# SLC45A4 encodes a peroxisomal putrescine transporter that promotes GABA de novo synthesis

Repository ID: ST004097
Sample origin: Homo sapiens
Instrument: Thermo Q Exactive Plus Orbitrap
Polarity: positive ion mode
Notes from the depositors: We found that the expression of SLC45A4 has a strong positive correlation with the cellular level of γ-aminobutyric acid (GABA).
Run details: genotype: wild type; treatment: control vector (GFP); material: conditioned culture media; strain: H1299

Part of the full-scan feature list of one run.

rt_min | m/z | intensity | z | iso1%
1.45 | 160.076 | 4.0e5 | - | -
1.45 | 265.177 | 2.5e5 | - | -
1.45 | 231.084 | 1.9e5 | - | -
1.45 | 261.131 | 1.6e5 | - | -
1.45 | 260.044 | 1.5e5 | - | -
1.45 | 218.034 | 1.5e5 | - | -
1.45 | 402.234 | 1.1e5 | - | -
1.45 | 648.381 | 1.0e5 | - | -
1.45 | 128.954 | 9.3e4 | - | -
1.45 | 452.278 | 9.2e4 | - | -
1.45 | 496.806 | 9.1e4 | - | -
1.45 | 345.232 | 7.6e4 | - | -
1.45 | 429.275 | 7.5e4 | - | -
1.45 | 547.320 | 6.6e4 | - | -
1.45 | 186.043 | 6.3e4 | - | -
1.45 | 298.186 | 6.2e4 | - | -
1.45 | 100.051 | 6.2e4 | - | -
1.45 | 377.234 | 6.0e4 | - | -
1.45 | 696.438 | 6.0e4 | - | -
1.45 | 235.118 | 5.6e4 | - | -
1.45 | 138.055 | 5.5e4 | - | -
1.45 | 131.071 | 5.4e4 | - | -
1.46 | 201.074 | 9.7e4 | - | -
1.46 | 185.165 | 7.1e4 | - | -
1.46 | 158.996 | 6.9e4 | - | -
1.46 | 673.545 | 5.9e4 | - | -
1.46 | 172.058 | 5.7e4 | - | -
1.46 | 226.144 | 5.6e4 | - | -
1.46 | 170.137 | 4.9e4 | - | -
1.46 | 226.165 | 4.8e4 | - | -
1.46 | 158.165 | 1.5e5 | - | -
1.46 | 98.976 | 8.3e4 | - | -
1.46 | 218.108 | 5.5e4 | - | -
1.46 | 185.046 | 5.0e4 | - | -
1.47 | 173.129 | 6.7e4 | - | -
1.47 | 163.001 | 5.3e4 | - | -
1.48 | 476.307 | 1.8e5 | - | -
1.48 | 105.043 | 1.5e5 | - | -
1.48 | 652.412 | 9.1e4 | - | -
1.48 | 407.262 | 6.0e4 | - | -
